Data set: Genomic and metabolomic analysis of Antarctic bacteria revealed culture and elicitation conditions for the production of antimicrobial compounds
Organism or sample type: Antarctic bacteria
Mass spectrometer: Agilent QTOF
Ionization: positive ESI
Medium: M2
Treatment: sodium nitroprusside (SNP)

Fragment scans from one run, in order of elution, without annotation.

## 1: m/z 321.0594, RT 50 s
No.,mass/charge,Abundance [%]
1,87.0300,1
2,159.0116,100
3,160.0133,13
4,171.0621,2
5,176.1058,2
6,178.0746,2
7,195.0674,3
8,261.0273,2
9,263.0341,2
10,266.0763,3
11,271.0603,1
12,304.0565,2
13,305.0188,3
14,305.1618,2

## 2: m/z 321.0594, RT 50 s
No.,mass/charge,Abundance [%]
1,60.9733,41
2,60.9968,100
3,77.0204,55
4,81.0183,30
5,84.0275,57
6,98.0423,30
7,110.0528,75
8,113.0622,30
9,120.0327,29
10,125.0611,29
11,128.0559,44
12,132.0672,36
13,134.9323,40
14,150.0004,47
15,150.9852,63
16,159.0065,54
17,164.0543,28
18,170.0442,33
19,192.0892,38
20,198.9484,44
21,213.0459,38
22,245.0508,33

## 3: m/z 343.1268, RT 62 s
No.,mass/charge,Abundance [%]
1,65.0261,39
2,69.0577,49
3,71.0369,49
4,77.0278,47
5,81.0212,41
6,134.0125,41
7,136.0867,45
8,142.0481,39
9,147.0500,49
10,163.8435,88
11,176.0773,50
12,176.1215,48
13,192.9880,41
14,200.0057,37
15,213.0491,63
16,222.1145,42
17,233.1027,61
18,242.0666,56
19,255.1060,51
20,257.0815,100
21,285.0554,39
22,325.1674,36

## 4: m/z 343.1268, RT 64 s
No.,mass/charge,Abundance [%]
1,77.0090,60
2,114.0539,26
3,127.0276,56
4,165.0893,30
5,178.1050,27
6,206.0692,53
7,212.0866,21
8,215.8582,34
9,218.0677,59
10,219.0658,39
11,231.0917,32
12,237.0796,31
13,253.1085,48
14,266.0717,21
15,285.1057,26
16,289.0647,26
17,294.1077,32
18,298.1003,38
19,310.1302,26
20,325.1356,100
21,326.0658,25
22,328.1466,31

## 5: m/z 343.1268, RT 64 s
No.,mass/charge,Abundance [%]
1,61.0178,32
2,112.0704,34
3,135.0767,33
4,146.0745,40
5,148.0595,33
6,153.0403,36
7,176.0290,52
8,182.0999,39
9,191.0596,33
10,194.1010,31
11,206.0611,41
12,213.0582,37
13,218.0636,55
14,231.0928,100
15,244.0747,38
16,269.0449,41
17,284.0677,34
18,286.0870,39
19,298.1253,31
20,304.1130,32
21,325.0995,41
22,328.1754,99

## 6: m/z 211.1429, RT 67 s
No.,mass/charge,Abundance [%]
1,58.0617,1
2,70.0602,13
3,82.0334,2
4,86.0925,9
5,91.0500,2
6,114.0863,1
7,138.1228,2
8,139.1217,1
9,149.0925,1
10,155.0784,1
11,155.1474,1
12,166.1168,4
13,167.0811,1
14,168.0797,1
15,183.1423,8
16,184.1446,3
17,194.1075,1
18,195.0847,8
19,211.1400,100

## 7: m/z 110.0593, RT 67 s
No.,mass/charge,Abundance [%]
1,55.0502,13
2,56.0448,17
3,63.0187,4
4,65.0324,18
5,67.0117,8
6,67.0370,26
7,68.0428,13
8,69.0677,10
9,70.0594,7
10,79.0524,6
11,80.9165,5
12,81.0562,6
13,81.9333,4
14,82.0376,8
15,82.0600,29
16,83.0625,4
17,88.0276,6
18,92.0455,28
19,93.0251,4
20,96.0373,18
21,97.0496,5
22,110.0558,100

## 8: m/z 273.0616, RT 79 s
No.,mass/charge,Abundance [%]
1,71.0715,27
2,125.0017,35
3,134.0781,45
4,157.0582,70
5,162.0761,28
6,164.0520,50
7,165.1015,31
8,171.0729,67
9,173.0670,57
10,174.0709,50
11,175.0667,49
12,182.0424,26
13,186.1259,31
14,188.0501,50
15,189.1279,27
16,205.0430,100
17,219.8539,30
18,226.0950,29
19,229.0841,31
20,230.1218,28
21,255.0505,67
22,257.1161,33

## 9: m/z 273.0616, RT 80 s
No.,mass/charge,Abundance [%]
1,62.0507,47
2,79.0414,46
3,85.0137,70
4,155.0964,100
5,178.9652,42
6,190.1094,30
7,200.0919,32
8,205.0280,23
9,213.0616,62
10,220.1116,57
11,228.1176,44
12,230.1135,58
13,232.1174,31
14,237.1198,75
15,245.0658,32
16,245.1436,62
17,255.0946,94
18,256.0625,25
19,256.1258,26
20,257.1247,27
21,258.1371,99

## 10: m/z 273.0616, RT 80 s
No.,mass/charge,Abundance [%]
1,57.0631,74
2,80.0364,71
3,98.0812,95
4,109.0864,98
5,117.0454,93
6,137.0548,95
7,157.0584,74
8,164.0562,79
9,165.0844,59
10,166.1117,74
11,190.9310,64
12,192.0553,68
13,198.0879,56
14,202.0744,92
15,212.9911,58
16,214.0866,71
17,228.1145,51
18,231.1257,69
19,249.1040,54
20,255.1434,50
21,256.1124,79
22,259.0594,100

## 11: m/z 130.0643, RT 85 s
No.,mass/charge,Abundance [%]
1,51.0179,15
2,59.0639,92
3,60.0369,16
4,73.0172,67
5,74.0138,33
6,77.0301,41
7,78.0249,26
8,86.0849,18
9,103.0440,100
10,104.0444,16
11,105.0581,35
12,114.0932,19

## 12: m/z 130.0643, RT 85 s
No.,mass/charge,Abundance [%]
1,55.0453,4
2,58.0563,23
3,59.0634,27
4,60.0741,4
5,71.0602,4
6,73.0195,9
7,77.0289,71
8,78.0320,7
9,79.0453,11
10,89.0503,4
11,90.0389,13
12,91.0282,4
13,91.0469,3
14,102.0378,7
15,103.0443,100
16,104.0471,18
17,115.0427,5
18,117.0450,9
19,128.0416,10

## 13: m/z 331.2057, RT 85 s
No.,mass/charge,Abundance [%]
1,52.0258,27
2,127.0593,23
3,144.0732,31
4,145.0376,40
5,148.0634,27
6,174.0753,41
7,181.1063,33
8,195.0942,47
9,198.0427,82
10,209.0085,68
11,213.0824,56
12,218.1091,25
13,223.1319,73
14,247.1362,57
15,249.1236,23
16,256.0868,79
17,272.0866,52
18,287.1263,81
19,313.1505,100
20,314.1227,63
21,315.0485,25
22,316.1425,51

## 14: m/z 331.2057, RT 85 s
No.,mass/charge,Abundance [%]
1,81.0231,73
2,97.0943,62
3,109.0414,62
4,111.0585,61
5,131.0412,85
6,136.0284,100
7,144.0726,68
8,146.0455,85
9,153.0402,81
10,154.0770,99
11,189.0988,92
12,202.0976,61
13,216.0484,60
14,228.0447,66
15,242.1021,94
16,243.0768,67
17,247.1464,69
18,262.1096,70
19,276.0852,94
20,288.1526,66
21,298.0619,66
22,313.1545,71

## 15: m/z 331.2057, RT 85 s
No.,mass/charge,Abundance [%]
1,55.0112,78
2,82.0533,63
3,86.0853,58
4,95.0574,57
5,108.0351,66
6,112.0646,63
7,128.0353,65
8,133.0648,75
9,137.0468,73
10,139.0703,86
11,147.0015,72
12,150.0778,59
13,152.0376,60
14,171.0767,68
15,173.0985,72
16,174.0766,62
17,184.0456,100
18,187.1066,57
19,199.0446,80
20,201.0862,95
21,222.0977,60
22,228.1113,57

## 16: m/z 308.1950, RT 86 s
No.,mass/charge,Abundance [%]
1,58.0572,100
2,59.0595,18
3,86.0489,43
4,129.0583,9
5,151.0616,19
6,153.0954,8
7,190.1030,6
8,196.0804,9
9,196.1226,97
10,197.1339,16
11,200.0900,8
12,206.1009,12
13,216.0906,7
14,223.1344,6
15,237.0861,6
16,261.0942,10
17,266.1101,9
18,280.1950,47
19,281.1921,5

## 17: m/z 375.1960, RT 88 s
No.,mass/charge,Abundance [%]
1,57.0245,22
2,69.0220,20
3,85.0179,19
4,105.0594,24
5,110.0516,18
6,117.0562,15
7,124.0552,19
8,134.0543,16
9,141.0580,12
10,151.0446,20
11,152.0536,28
12,155.0681,16
13,167.0545,21
14,172.0744,27
15,173.0578,21
16,184.1151,12
17,189.0840,19
18,204.0953,14
19,205.1006,20
20,243.0730,100
21,278.1086,16
22,289.0482,15

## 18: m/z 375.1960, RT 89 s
No.,mass/charge,Abundance [%]
1,57.0492,44
2,69.0482,42
3,95.0484,88
4,111.0422,53
5,123.0314,39
6,137.0313,39
7,146.0418,50
8,148.0860,55
9,158.0728,62
10,172.0655,39
11,173.0349,57
12,175.0570,35
13,182.0755,40
14,184.0551,42
15,210.0794,42
16,215.0516,46
17,223.0699,48
18,230.0659,51
19,234.0630,42
20,238.0698,39
21,243.0652,100
22,260.0423,49

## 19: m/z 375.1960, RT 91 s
No.,mass/charge,Abundance [%]
1,120.0506,42
2,190.8214,27
3,243.0528,29
4,243.1012,24
5,251.1078,27
6,255.0814,34
7,264.0894,34
8,265.1184,100
9,266.1267,39
10,293.0326,39
11,303.0822,60
12,304.1356,15
13,328.1012,22
14,329.1071,13
15,331.0788,6
16,331.1036,31
17,331.2110,12
18,348.1418,22
19,350.1467,30
20,357.1301,13
21,359.1765,18
22,360.1294,25

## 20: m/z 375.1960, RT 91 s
No.,mass/charge,Abundance [%]
1,58.0420,70
2,111.0492,69
3,126.0345,88
4,132.0534,62
5,141.0383,54
6,143.0421,59
7,144.0485,64
8,153.0686,97
9,154.0650,94
10,184.1067,62
11,187.0468,74
12,189.0476,63
13,205.0390,54
14,216.0672,71
15,216.1024,53
16,237.1276,96
17,258.1439,66
18,265.1280,85
19,294.9673,56
20,314.2014,94
21,315.1551,61
22,360.1371,100

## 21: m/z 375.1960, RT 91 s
No.,mass/charge,Abundance [%]
1,72.0212,64
2,84.0556,44
3,98.0341,100
4,105.0067,86
5,105.0462,89
6,110.0329,59
7,118.0233,45
8,130.0344,70
9,134.0672,43
10,136.0329,76
11,144.0506,50
12,144.0687,42
13,146.0679,55
14,159.0496,44
15,172.0623,48
16,172.0779,44
17,193.0621,47
18,203.0886,47
19,240.1089,64
20,243.0585,83
21,273.1159,64
22,320.1172,48

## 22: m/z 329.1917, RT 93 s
No.,mass/charge,Abundance [%]
1,139.9875,31
2,147.0185,27
3,150.0619,23
4,177.1049,18
5,193.0761,37
6,199.1536,21
7,206.0809,56
8,211.1128,26
9,213.0316,36
10,230.0440,11
11,261.1576,48
12,287.0610,21
13,287.1422,18
14,288.0640,41
15,297.1074,18
16,301.1653,15
17,302.1500,100
18,312.0854,26
19,313.0575,15

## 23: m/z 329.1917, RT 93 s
No.,mass/charge,Abundance [%]
1,69.0085,63
2,80.0214,47
3,91.0305,81
4,99.0407,46
5,105.0440,87
6,108.0501,50
7,110.0719,45
8,111.0538,48
9,138.0183,51
10,153.0351,54
11,159.0597,79
12,160.0411,93
13,174.0198,45
14,186.0498,45
15,191.0544,52
16,215.0867,100
17,230.0482,52
18,242.0829,83
19,246.1071,46
20,257.0653,64
21,261.0837,45
22,272.0760,54

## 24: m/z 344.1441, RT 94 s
No.,mass/charge,Abundance [%]
1,69.0196,18
2,83.0715,14
3,99.0272,29
4,123.0242,30
5,141.0825,16
6,148.0639,16
7,153.0882,13
8,175.0676,21
9,180.0858,16
10,181.0596,100
11,182.0609,28
12,186.0733,14
13,231.0987,19
14,261.1319,12
15,262.1090,14
16,272.1429,13
17,282.1238,38
18,301.1179,14
19,317.1667,17
20,319.1482,20
21,326.1275,16
22,329.1758,17

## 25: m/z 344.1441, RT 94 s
No.,mass/charge,Abundance [%]
1,82.0522,58
2,86.0829,42
3,105.0566,70
4,110.0448,44
5,121.0684,55
6,125.0209,52
7,127.0246,56
8,132.0824,38
9,143.0597,51
10,145.0716,66
11,149.0886,57
12,150.0742,64
13,154.0520,76
14,156.0646,45
15,176.0500,41
16,181.0575,100
17,187.0525,40
18,202.1072,39
19,238.1385,54
20,266.1517,57
21,270.0935,53
22,274.0515,39

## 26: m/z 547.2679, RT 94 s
No.,mass/charge,Abundance [%]
1,127.0440,6
2,130.0444,11
3,156.0970,11
4,169.0301,4
5,209.1542,5
6,258.0012,4
7,262.1332,8
8,286.1208,10
9,315.1554,6
10,328.1101,7
11,334.0594,4
12,339.1129,10
13,349.0538,4
14,393.0885,6
15,398.9749,4
16,404.2287,4
17,428.1447,9
18,473.1873,6
19,502.1574,11
20,529.1569,6
21,529.2205,7
22,547.2622,100

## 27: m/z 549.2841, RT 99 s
No.,mass/charge,Abundance [%]
1,57.0606,1
2,95.0742,10
3,151.1323,2
4,247.0528,4
5,270.0546,3
6,274.0536,4
7,288.1389,2
8,321.0293,7
9,382.2558,3
10,402.0696,2
11,425.1810,1
12,426.1684,3
13,436.1691,2
14,482.0916,2
15,499.1324,1
16,512.7356,3
17,518.1015,2
18,533.2469,2
19,549.2779,100

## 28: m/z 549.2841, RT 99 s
No.,mass/charge,Abundance [%]
1,71.0385,36
2,71.0732,6
3,105.0566,37
4,127.0221,13
5,132.0326,19
6,140.0494,15
7,146.0502,21
8,153.0490,16
9,161.0847,7
10,169.0407,10
11,187.0444,22
12,197.1461,35
13,248.1136,6
14,262.0402,10
15,349.2356,24
16,373.1073,6
17,374.2095,27
18,419.2278,7
19,434.4370,12
20,492.2008,9
21,493.4013,4
22,549.2786,100

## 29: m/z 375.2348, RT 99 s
No.,mass/charge,Abundance [%]
1,120.0673,82
2,146.9951,63
3,148.1007,89
4,150.0776,92
5,160.0560,59
6,163.0804,62
7,164.0915,59
8,182.0980,63
9,185.0417,67
10,250.1098,57
11,263.1641,74
12,280.1896,56
13,288.1747,54
14,301.1450,60
15,302.0577,74
16,315.1526,58
17,318.1240,60
18,318.1916,94
19,336.1856,71
20,347.2332,100
21,358.1902,94
22,360.1902,66

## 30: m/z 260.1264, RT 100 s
No.,mass/charge,Abundance [%]
1,58.0539,49
2,83.0368,33
3,110.0499,21
4,111.0300,29
5,119.1038,13
6,120.0709,17
7,150.0772,100
8,151.0875,24
9,166.1268,22
10,176.0546,38
11,187.0980,11
12,189.0907,11
13,197.0804,11
14,199.0902,12
15,199.7726,17
16,214.0988,11
17,230.8026,11
18,232.1164,35
19,233.1140,26
20,243.0825,14
21,244.0845,26
22,246.1512,17

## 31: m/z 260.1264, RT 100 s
No.,mass/charge,Abundance [%]
1,55.0410,28
2,62.0476,8
3,70.0566,14
4,82.0522,8
5,83.0366,12
6,93.0549,7
7,94.0518,10
8,111.0327,10
9,121.0489,11
10,133.0468,9
11,148.0634,23
12,150.0774,100
13,151.0801,16
14,173.0640,6
15,186.1107,8
16,189.0732,13
17,194.1215,18
18,201.0811,10
19,214.0705,9
20,214.1138,11
21,217.1031,9
22,243.1377,6

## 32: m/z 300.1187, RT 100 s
No.,mass/charge,Abundance [%]
1,97.0125,77
2,127.0666,85
3,129.0504,27
4,135.0240,91
5,135.0381,39
6,148.0651,60
7,150.0739,44
8,182.0928,56
9,188.1164,19
10,191.0826,36
11,202.0696,55
12,210.1038,31
13,219.0587,39
14,237.1304,31
15,256.1134,100
16,258.1285,49
17,261.1437,59
18,273.1124,17
19,283.0941,94
20,284.0511,56

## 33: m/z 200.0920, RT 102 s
No.,mass/charge,Abundance [%]
1,68.0064,81
2,80.0433,92
3,81.0270,100
4,91.0477,21
5,118.0601,93
6,121.0571,65
7,123.0374,47
8,127.0437,65
9,128.0438,30
10,129.0579,51
11,144.0518,30
12,148.0908,42
13,159.0561,34
14,160.0516,34
15,169.0869,43
16,173.0079,42
17,173.0942,51
18,175.0211,77
19,175.0752,55
20,183.0648,25
21,185.0583,80
22,198.0660,36

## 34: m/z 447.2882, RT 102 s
No.,mass/charge,Abundance [%]
1,85.0198,3
2,129.0505,3
3,139.0759,5
4,192.0531,3
5,203.1148,3
6,219.0645,3
7,223.0815,3
8,238.1181,3
9,272.1950,3
10,300.2081,3
11,301.1080,5
12,303.1754,3
13,318.1700,3
14,349.1461,3
15,377.1687,3
16,392.2358,4
17,401.1021,3
18,408.1726,3
19,418.1972,3
20,422.1619,3
21,423.0891,3
22,447.2855,100

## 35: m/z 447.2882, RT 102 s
No.,mass/charge,Abundance [%]
1,84.0381,16
2,87.0902,13
3,93.0619,14
4,114.0671,13
5,121.0550,12
6,122.0224,12
7,126.0858,12
8,130.0564,12
9,144.0609,11
10,148.0662,12
11,182.1208,15
12,200.0639,11
13,217.1211,15
14,238.0360,11
15,241.1644,12
16,251.1258,12
17,253.1011,10
18,278.1429,16
19,280.0857,12
20,372.1174,10
21,403.2043,12
22,447.2847,100

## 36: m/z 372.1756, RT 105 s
No.,mass/charge,Abundance [%]
1,59.0273,39
2,85.0887,55
3,105.0554,36
4,120.0333,65
5,152.0616,38
6,154.0688,50
7,189.0594,100
8,198.0584,37
9,200.0929,87
10,211.1118,44
11,245.1131,45
12,261.1091,72
13,262.0879,38
14,262.1093,42
15,262.1812,51
16,263.1166,38
17,288.1285,72
18,291.1064,39
19,302.0138,41
20,310.1692,92
21,312.1285,51
22,326.1599,53

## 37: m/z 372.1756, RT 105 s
No.,mass/charge,Abundance [%]
1,55.0064,52
2,58.0564,100
3,120.0677,51
4,121.0724,32
5,143.0336,42
6,159.0432,70
7,160.0930,30
8,164.0659,36
9,186.0952,35
10,203.0688,39
11,205.0791,62
12,208.0911,27
13,223.0355,40
14,226.0828,26
15,227.0309,32
16,229.0812,47
17,254.0973,86
18,260.1076,53
19,260.2169,29
20,295.1145,42
21,343.1702,37
22,356.2301,36

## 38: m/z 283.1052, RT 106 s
No.,mass/charge,Abundance [%]
1,62.0503,57
2,100.0648,91
3,121.0478,13
4,140.0559,15
5,161.0778,19
6,162.0024,19
7,164.9650,29
8,171.0458,26
9,172.1196,8
10,200.0920,9
11,210.1447,31
12,223.0651,33
13,226.2023,100
14,230.0699,13
15,240.1057,9
16,244.1111,11
17,265.0771,85
18,267.1006,7
19,267.1252,19
20,268.0794,17
21,268.2155,25
22,269.0823,19

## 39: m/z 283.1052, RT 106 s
No.,mass/charge,Abundance [%]
1,57.0583,8
2,60.0339,71
3,62.0485,49
4,69.0193,17
5,95.0718,12
6,100.0648,12
7,109.0872,8
8,141.0849,12
9,167.0405,11
10,168.0437,11
11,172.0980,9
12,195.0350,14
13,211.0378,8
14,212.0514,13
15,213.1301,9
16,223.0716,32
17,226.2004,100
18,238.0893,12
19,239.1328,12
20,243.0750,9
21,265.0796,21
22,269.1036,11

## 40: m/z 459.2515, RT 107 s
No.,mass/charge,Abundance [%]
1,67.0040,97
2,81.0184,75
3,85.0148,79
4,121.0499,89
5,123.0290,58
6,138.0416,73
7,175.0915,100
8,189.0484,56
9,190.1174,61
10,198.1351,60
11,215.0434,60
12,231.0851,61
13,238.0851,74
14,245.1122,56
15,254.1344,50
16,260.1117,55
17,264.0530,57
18,325.1821,69
19,326.1091,68
20,340.0950,89
21,350.1275,57
22,442.1675,59

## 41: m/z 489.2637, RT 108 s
No.,mass/charge,Abundance [%]
1,130.0602,6
2,155.0571,19
3,156.0604,5
4,157.0430,13
5,169.0369,19
6,187.0505,15
7,190.0867,6
8,200.0615,9
9,268.0905,5
10,278.1188,7
11,291.1202,7
12,292.1309,8
13,325.1933,22
14,326.1934,10
15,329.1463,32
16,330.1432,15
17,357.1779,100
18,357.7106,6
19,358.1752,11
20,428.1781,5
21,459.1070,7
22,489.2598,27

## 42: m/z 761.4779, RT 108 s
No.,mass/charge,Abundance [%]
1,402.1260,1
2,405.1713,3
3,690.3030,1
4,700.4534,1
5,761.4876,100

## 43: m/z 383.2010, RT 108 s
No.,mass/charge,Abundance [%]
1,136.0589,36
2,137.0693,37
3,177.0411,24
4,186.0839,11
5,187.0474,18
6,206.1526,12
7,212.1297,13
8,237.1148,51
9,237.1361,100
10,238.1471,32
11,268.1529,48
12,279.1450,18
13,327.1224,18
14,339.1492,16
15,341.1713,44
16,365.1358,9
17,366.2918,19
18,367.1251,55
19,367.1501,15

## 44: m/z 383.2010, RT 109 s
No.,mass/charge,Abundance [%]
1,58.0584,37
2,84.0712,59
3,85.0236,80
4,94.0554,92
5,98.0581,91
6,103.0502,58
7,120.0702,100
8,143.0515,46
9,181.0851,36
10,209.0993,45
11,212.1024,28
12,222.0956,43
13,225.0727,80
14,232.0782,55
15,251.0951,68
16,254.1036,36
17,257.0810,55
18,282.1701,30
19,309.1506,36
20,313.1334,81
21,343.1664,50
22,370.0750,30

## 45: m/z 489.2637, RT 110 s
No.,mass/charge,Abundance [%]
1,57.0551,4
2,64.0283,3
3,69.0194,5
4,81.0199,6
5,121.0490,4
6,155.0556,11
7,169.0310,5
8,182.0795,5
9,252.0117,8
10,276.0006,7
11,291.1101,9
12,295.0639,4
13,313.1591,3
14,325.1824,4
15,326.1776,9
16,329.1381,12
17,330.1451,17
18,339.1632,6
19,347.1374,5
20,357.1752,100
21,358.1764,21
22,359.1718,6

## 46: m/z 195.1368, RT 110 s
No.,mass/charge,Abundance [%]
1,55.0070,14
2,57.0590,6
3,69.0578,53
4,71.0741,6
5,73.0537,8
6,78.0188,7
7,81.0447,25
8,81.0556,16
9,82.0526,79
10,91.0433,11
11,93.0566,6
12,94.0520,100
13,95.0716,6
14,99.0695,7
15,108.0671,55
16,121.0521,16
17,125.0440,6
18,140.0594,13
19,141.0732,8
20,150.1129,83
21,151.1153,6
22,177.1086,6

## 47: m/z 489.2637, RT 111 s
No.,mass/charge,Abundance [%]
1,79.0414,8
2,91.0428,12
3,150.1132,5
4,155.0571,14
5,188.0432,5
6,225.1361,4
7,237.0660,5
8,256.0855,7
9,256.1192,6
10,266.0857,10
11,270.0883,4
12,323.1878,3
13,325.1907,3
14,329.1464,6
15,340.1840,3
16,357.1755,100
17,358.1755,16
18,359.1743,5
19,362.1677,3
20,385.2150,6
21,390.1182,6
22,489.2582,44

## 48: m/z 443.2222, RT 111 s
No.,mass/charge,Abundance [%]
1,72.0505,3
2,99.0120,4
3,127.0226,100
4,136.0595,4
5,158.0661,3
6,158.0794,3
7,164.0581,3
8,169.0329,23
9,207.0749,6
10,210.0385,4
11,221.1199,5
12,223.0509,3
13,229.0343,4
14,238.0599,7
15,249.1443,3
16,273.0836,10
17,297.1561,10
18,298.1515,4
19,308.1447,4
20,359.0686,3
21,386.1274,3
22,415.1730,4

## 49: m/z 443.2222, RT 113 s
No.,mass/charge,Abundance [%]
1,71.0495,7
2,84.0743,100
3,94.9911,37
4,127.0337,91
5,141.0599,21
6,148.0700,40
7,155.0528,12
8,170.0930,6
9,202.1098,18
10,208.0966,49
11,219.1297,5
12,264.0618,26
13,272.0505,31
14,276.1130,32
15,284.1884,32
16,297.1616,35
17,307.1201,21
18,321.1630,5
19,333.1800,15
20,428.2117,24
21,428.2608,21

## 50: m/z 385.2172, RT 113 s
No.,mass/charge,Abundance [%]
1,113.0908,6
2,125.0905,8
3,131.0395,12
4,135.0434,5
5,159.1098,6
6,165.0985,6
7,169.0434,13
8,187.0510,9
9,193.0861,5
10,229.0524,4
11,233.1766,4
12,239.1566,100
13,240.1604,29
14,241.1607,4
15,254.2425,20
16,256.1425,9
17,268.1061,5
18,281.1611,10
19,330.0974,5
20,343.1378,5
21,361.1163,6
22,385.2140,26

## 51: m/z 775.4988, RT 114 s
No.,mass/charge,Abundance [%]
1,160.0266,2
2,179.0457,1
3,304.1463,3
4,331.1164,2
5,341.1152,4
6,394.2337,2
7,403.1463,1
8,408.1885,2
9,415.1556,2
10,472.0868,2
11,475.1029,2
12,487.2706,3
13,489.3394,1
14,494.2856,2
15,563.4788,2
16,615.2651,1
17,629.3558,2
18,633.3256,4
19,660.3923,2
20,716.3616,2
21,746.2100,1
22,775.5057,100

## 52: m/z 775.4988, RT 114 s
No.,mass/charge,Abundance [%]
1,120.0781,2
2,140.0639,2
3,174.9653,2
4,198.9665,4
5,198.9795,3
6,199.9647,3
7,236.9337,2
8,253.0834,3
9,281.1572,3
10,331.1141,3
11,353.1228,3
12,355.1155,2
13,371.1025,2
14,380.1294,2
15,394.2298,7
16,418.2469,2
17,507.2850,3
18,747.5059,2
19,757.5411,2
20,758.4866,2
21,761.3143,2
22,775.5034,100

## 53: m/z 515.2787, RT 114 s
No.,mass/charge,Abundance [%]
1,247.1608,4
2,343.2367,1
3,358.1777,9
4,370.8364,1
5,379.9078,3
6,413.1841,3
7,418.1800,2
8,469.0998,2
9,471.2441,2
10,473.2751,2
11,501.1892,2
12,515.2806,100

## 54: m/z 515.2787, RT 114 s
No.,mass/charge,Abundance [%]
1,163.0815,7
2,169.0467,4
3,183.0942,11
4,212.9227,6
5,239.1294,5
6,261.1505,6
7,267.2990,7
8,303.1350,7
9,329.1500,8
10,364.0558,8
11,371.1892,5
12,389.1542,3
13,405.1439,6
14,405.1760,4
15,431.2310,7
16,433.2720,6
17,436.2150,5
18,465.2442,7
19,490.2420,5
20,497.2045,3
21,501.2051,5
22,515.2813,100

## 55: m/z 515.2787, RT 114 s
No.,mass/charge,Abundance [%]
1,58.0623,67
2,59.0565,100
3,67.0536,100
4,127.0396,48
5,167.1418,56
6,169.0470,50
7,170.0463,79
8,172.0724,45
9,187.9811,65
10,196.0962,45
11,225.0994,73
12,266.0680,65
13,288.1033,53
14,337.0395,60
15,339.2203,67
16,347.1890,59
17,369.2232,44
18,407.2663,60
19,443.1371,76
20,447.2652,46
21,489.0954,53
22,498.2370,45

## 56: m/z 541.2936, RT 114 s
No.,mass/charge,Abundance [%]
1,89.0567,6
2,142.0666,3
3,157.1184,3
4,159.0222,4
5,175.1378,4
6,200.0699,4
7,202.2141,4
8,237.1481,6
9,288.0928,3
10,291.1647,3
11,357.1073,4
12,371.1765,3
13,383.1986,3
14,395.2480,7
15,416.2201,4
16,424.2299,6
17,439.1215,5
18,446.2518,6
19,517.1378,3
20,526.2679,3
21,538.3372,3
22,541.2989,100

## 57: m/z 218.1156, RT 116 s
No.,mass/charge,Abundance [%]
1,57.0684,2
2,71.0697,2
3,121.0817,2
4,122.0936,1
5,130.0624,4
6,139.1056,1
7,143.0689,3
8,154.9840,4
9,160.9889,1
10,162.0924,3
11,163.0756,1
12,163.0889,2
13,165.0506,2
14,175.1205,2
15,176.1425,1
16,190.1143,6
17,193.1217,2
18,202.0818,2
19,218.1117,100

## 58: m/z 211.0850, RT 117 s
No.,mass/charge,Abundance [%]
1,57.0665,23
2,69.0637,13
3,91.0448,43
4,128.0633,16
5,139.0462,6
6,144.0733,25
7,166.0580,15
8,167.0515,26
9,168.0582,50
10,169.0688,100
11,170.0790,9
12,186.1171,22
13,192.0585,11
14,193.0661,64
15,193.8067,4
16,194.0635,62

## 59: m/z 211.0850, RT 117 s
No.,mass/charge,Abundance [%]
1,55.0503,27
2,91.0456,9
3,97.0479,13
4,115.0474,84
5,120.0383,6
6,120.0727,32
7,139.0450,21
8,140.0393,46
9,141.0471,32
10,142.0522,26
11,156.0672,6
12,164.0414,36
13,166.0581,15
14,167.0494,26
15,168.0535,61
16,169.0671,100
17,170.0746,16
18,192.0565,30
19,193.0706,13
20,194.0710,26

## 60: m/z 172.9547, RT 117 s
No.,mass/charge,Abundance [%]
1,60.0784,24
2,67.0498,11
3,69.0309,22
4,69.0755,11
5,83.0775,26
6,85.0212,17
7,86.0515,5
8,87.0371,27
9,108.9785,50
10,117.0640,12
11,118.0614,13
12,130.0587,25
13,131.0782,8
14,132.0334,14
15,144.9526,100
16,145.9552,11
17,146.9499,59
18,147.9508,57

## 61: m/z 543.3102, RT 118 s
No.,mass/charge,Abundance [%]
1,169.0499,1
2,170.0670,2
3,175.0458,1
4,199.0882,1
5,226.2831,1
6,227.0875,2
7,239.1434,1
8,371.1197,1
9,373.1338,1
10,385.2158,3
11,441.1631,2
12,464.1637,2
13,496.1149,1
14,500.2229,1
15,507.1409,1
16,543.3105,100

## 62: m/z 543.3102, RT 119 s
No.,mass/charge,Abundance [%]
1,111.0407,6
2,115.0332,7
3,140.0621,8
4,148.0668,6
5,183.0966,6
6,185.0249,8
7,187.0501,5
8,188.0518,6
9,201.0505,9
10,217.0583,13
11,227.0850,13
12,227.1227,12
13,239.1541,24
14,240.0895,5
15,240.1610,6
16,260.0994,6
17,271.0762,7
18,353.2276,10
19,385.1956,6
20,385.2162,5
21,387.1945,100
22,397.2439,16

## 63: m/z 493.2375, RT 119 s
No.,mass/charge,Abundance [%]
1,140.0611,1
2,237.1438,5
3,246.0654,2
4,279.2121,1
5,290.1885,1
6,347.1994,1
7,383.1998,10
8,384.2018,2
9,419.1938,1
10,422.2221,1
11,431.3440,1
12,433.2148,1
13,434.2852,1
14,458.2764,1
15,461.1946,1
16,477.2068,1
17,477.2455,1
18,493.2390,100
